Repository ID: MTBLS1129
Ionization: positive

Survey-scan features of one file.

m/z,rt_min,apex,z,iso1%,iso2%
625.662,2.87,5.6e4,3,105,-
634.072,2.94,3.8e4,2,39,-
633.819,2.94,2.4e4,2,121,-
183.185,3.01,2.3e4,1,13,-
214.920,3.02,9.5e5,1,4,-
84.960,3.02,8.7e5,-,-,-
385.173,3.02,8.2e4,-,-,-
298.045,3.02,5.1e4,-,-,-
607.823,3.03,3.1e4,2,58,-
258.215,3.08,6.9e4,2,35,-
515.419,3.08,3.8e4,1,28,5
627.330,3.09,4.0e4,3,110,-
505.590,3.11,4.8e4,3,77,-
243.206,3.12,3.0e4,1,12,-
506.267,3.12,6.9e4,2,58,-
470.761,3.13,1.1e5,2,46,-
506.519,3.13,7.7e4,1,3,-
674.686,3.13,3.4e4,3,120,-
713.687,3.15,2.5e4,3,119,-
559.343,3.15,2.7e4,1,25,-
713.682,3.15,2.3e4,3,127,-
622.327,3.16,3.6e4,-,-,-
239.088,3.16,2.9e4,-,-,-
621.925,3.16,2.3e4,1,21,-
622.124,3.16,4.2e4,1,5,-
182.191,3.17,1.4e6,1,10,1
182.435,3.17,2.5e4,-,-,-
430.242,3.22,4.0e4,1,18,3
339.046,3.26,3.5e4,1,15,11
717.711,3.31,2.4e4,3,123,-
574.304,3.33,4.4e4,1,4,-
574.058,3.33,3.2e4,2,90,-
726.916,3.39,3.2e4,1,6,-
819.692,3.40,5.5e4,2,57,-
655.955,3.40,5.1e4,-,-,-
819.944,3.40,4.8e4,1,5,-
656.154,3.40,4.4e4,-,-,-
656.355,3.40,2.8e4,-,-,-
655.756,3.40,2.7e4,1,24,-
819.441,3.40,2.7e4,1,52,-
760.660,3.48,2.6e4,2,49,-
214.919,3.52,9.9e5,1,4,-
84.960,3.52,8.3e5,-,-,-
186.925,3.52,1.9e5,-,-,-
298.045,3.52,5.0e4,-,-,-
646.093,3.52,6.9e4,1,5,-
645.843,3.52,4.1e4,2,120,-
646.596,3.52,2.4e4,-,-,-
255.945,3.53,2.5e4,-,-,-
860.786,3.53,2.3e4,3,139,-
171.148,3.54,6.4e4,1,8,-
218.212,3.55,1.4e5,1,11,-
712.048,3.55,2.8e4,3,116,-
847.964,3.56,5.2e4,2,61,-
678.573,3.56,4.8e4,1,5,-
848.214,3.56,4.6e4,1,5,-
678.774,3.56,4.6e4,-,-,-
678.974,3.56,3.0e4,-,-,-
847.713,3.56,2.7e4,1,55,-
678.373,3.56,2.6e4,1,27,-
233.080,3.62,1.7e5,1,9,-
788.931,3.65,3.2e4,2,58,-
789.182,3.65,3.0e4,1,4,-
97.992,3.72,5.1e4,-,-,-
337.226,3.75,2.4e4,1,21,-
699.129,3.93,2.6e4,2,47,-
214.919,4.01,9.7e5,1,4,-
84.960,4.01,8.2e5,-,-,-
232.930,4.01,1.0e5,-,-,-
298.045,4.01,4.3e4,-,-,-
805.193,4.05,2.5e4,2,54,-
462.267,4.07,2.3e4,1,26,9
554.245,4.07,2.3e4,1,25,8
435.167,4.28,1.7e5,1,16,49
246.244,4.28,1.7e5,1,12,1
187.127,4.28,8.3e4,1,10,5
479.142,4.28,3.2e4,1,16,100
199.182,4.35,2.7e4,1,12,-
412.285,4.38,4.7e4,1,25,7
430.294,4.38,3.3e4,1,25,5
261.110,4.40,2.0e5,1,10,1
464.281,4.47,2.6e4,1,25,7
214.919,4.51,9.7e5,1,4,-
84.960,4.51,8.2e5,-,-,-
344.879,4.51,1.8e5,-,-,-
298.045,4.51,3.8e4,-,-,-
158.154,4.66,8.9e4,1,9,-
225.195,4.71,4.2e4,1,12,-
292.153,4.73,5.6e4,1,13,2
130.967,4.80,2.5e4,-,-,-
142.976,4.80,3.1e4,-,-,-
274.273,4.90,4.5e5,1,14,1
414.299,4.90,7.4e4,1,24,4
299.183,4.90,3.5e4,1,14,3
230.246,4.93,3.7e4,1,14,-
290.268,4.97,4.7e4,1,16,2
214.919,5.01,9.0e5,-,-,-
84.960,5.01,7.6e5,-,-,-
474.838,5.01,1.9e5,-,-,-
298.044,5.01,3.2e4,-,-,-
